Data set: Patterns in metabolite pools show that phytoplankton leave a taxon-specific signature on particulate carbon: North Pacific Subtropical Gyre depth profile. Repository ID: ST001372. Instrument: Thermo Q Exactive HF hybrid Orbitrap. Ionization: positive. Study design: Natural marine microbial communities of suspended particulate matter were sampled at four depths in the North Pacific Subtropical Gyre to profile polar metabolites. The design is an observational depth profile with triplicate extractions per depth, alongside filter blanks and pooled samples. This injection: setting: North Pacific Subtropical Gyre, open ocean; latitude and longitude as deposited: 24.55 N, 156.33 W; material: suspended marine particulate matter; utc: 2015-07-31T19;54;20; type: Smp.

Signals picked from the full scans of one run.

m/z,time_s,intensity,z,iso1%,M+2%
225.627,86,6.2e4,-,-,-
345.202,86,3.7e5,-,-,-
239.176,86,1.4e5,-,-,-
229.658,86,1.1e5,-,-,-
332.218,86,1.1e5,-,-,-
155.992,86,6.4e4,-,-,-
158.016,86,5.3e4,-,-,-
153.102,86,1.5e5,-,-,-
216.096,87,1.5e5,-,-,-
183.989,87,6.8e4,-,-,-
170.081,88,1.7e5,-,-,-
171.084,88,6.4e4,-,-,-
218.975,88,6.3e4,-,-,-
346.206,88,6.1e4,-,-,-
246.037,88,2.1e5,-,-,-
110.522,88,1.2e5,-,-,-
230.060,88,6.8e4,-,-,-
181.103,88,5.2e4,-,-,-
189.959,88,5.2e4,-,-,-
198.011,89,7.4e4,-,-,-
172.590,89,7.0e4,-,-,-
253.118,89,5.3e5,-,-,-
129.055,89,8.2e4,-,-,-
248.132,89,6.2e4,-,-,-
229.155,90,2.5e5,-,-,-
204.136,90,9.3e4,-,-,-
254.122,90,6.3e4,-,-,-
241.118,90,1.9e5,-,-,-
127.050,90,1.8e5,-,-,-
115.076,90,1.7e5,-,-,-
139.123,90,9.6e4,-,-,-
302.208,90,8.7e4,-,-,-
134.081,90,7.2e4,-,-,-
124.051,90,5.5e4,-,-,-
180.575,91,2.2e5,-,-,-
167.549,91,7.0e4,-,-,-
91.059,91,5.3e4,-,-,-
266.101,91,5.1e4,-,-,-
216.095,91,1.8e5,-,-,-
389.240,91,7.1e4,-,-,-
